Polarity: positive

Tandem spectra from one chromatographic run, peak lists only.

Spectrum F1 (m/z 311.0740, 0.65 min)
mz,Int.
69.0129,5
70.0655,8
86.0965,6
112.8704,5
185.0422,7
211.8167,6
211.8267,5
248.9005,12
256.2234,7
298.0200,7
311.0740,100

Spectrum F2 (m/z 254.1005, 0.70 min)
mz,Int.
57.0704,7
70.0655,14
84.0811,7
86.0603,8
87.0440,10
89.0599,9
93.0702,9
112.0759,8
127.0392,11
162.0914,15
178.0974,9
193.0973,8
208.0975,8
208.1335,9
209.0927,8
210.9276,7
213.9231,16
217.9292,8
220.1360,7
232.9236,20
236.1027,10
254.1003,100

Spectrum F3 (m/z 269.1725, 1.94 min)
mz,Int.
55.0548,1
84.0809,2
95.8879,1
96.9897,1
101.0598,1
108.0066,1
114.0299,1
126.0917,1
129.1027,1
136.0762,1
173.1836,1
269.1724,100

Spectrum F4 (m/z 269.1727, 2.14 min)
mz,Int.
57.9591,2
59.0496,4
70.0655,5
72.0811,3
78.0539,3
85.1165,2
102.0876,2
124.0762,4
126.0914,4
134.8251,3
209.1286,4
220.9852,3
225.0870,4
234.0225,5
252.0871,6
253.1647,5
269.1725,100

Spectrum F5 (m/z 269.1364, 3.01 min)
mz,Int.
54.9239,3
70.0655,5
85.0650,4
121.1018,8
126.0916,3
131.0864,4
147.1171,4
152.0710,4
165.0919,5
211.1338,5
215.1062,4
233.1177,5
269.1364,100

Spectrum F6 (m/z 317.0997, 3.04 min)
mz,Int.
65.9085,5
81.0702,6
86.0966,10
90.9768,8
91.8876,7
93.0698,7
101.0597,7
107.0492,9
109.1014,7
121.1017,7
133.0650,17
148.0757,7
181.0237,17
194.0821,7
208.0969,13
226.1073,10
229.1228,7
235.1111,7
241.8304,6
299.1384,9
317.0998,100

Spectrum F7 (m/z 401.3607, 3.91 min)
mz,Int.
98.0964,1
401.3607,100

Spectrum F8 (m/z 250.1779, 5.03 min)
mz,Int.
59.0497,9
66.8885,5
71.0859,16
80.9480,6
81.0699,8
89.0597,18
91.8884,10
101.0602,7
107.0706,16
131.9744,6
153.9372,6
250.1777,100

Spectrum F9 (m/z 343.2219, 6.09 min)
mz,Int.
89.0596,1
91.8898,1
97.0649,1
343.2221,100

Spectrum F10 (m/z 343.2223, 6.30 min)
mz,Int.
60.0450,5
78.1092,6
80.9480,7
84.9921,6
89.0600,19
90.9768,8
118.0955,5
123.0805,6
133.0867,9
163.0752,12
203.8480,7
206.9987,6
229.2322,7
343.2225,100

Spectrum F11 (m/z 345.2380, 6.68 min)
mz,Int.
62.9821,16
81.0700,7
89.0572,5
89.0598,17
90.9767,5
91.8886,12
97.0650,15
107.0856,6
109.0649,11
109.1013,8
121.1017,7
123.0808,12
133.9183,5
137.0966,6
151.0964,7
155.9409,6
184.8892,8
262.2036,5
345.2380,100

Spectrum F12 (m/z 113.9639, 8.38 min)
mz,Int.
62.0242,6
71.0294,100
72.0281,19
72.0811,3
72.9374,5
80.0346,14
81.0333,3
82.0139,2
83.0373,3
90.0008,5
91.0006,2
99.0061,2
100.0244,6

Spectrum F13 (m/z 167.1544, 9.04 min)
mz,Int.
84.9598,100
89.0598,5
102.9703,14
109.0650,4
120.9811,4
125.9865,3
128.0194,4
143.9972,5
146.0303,3
167.1544,22
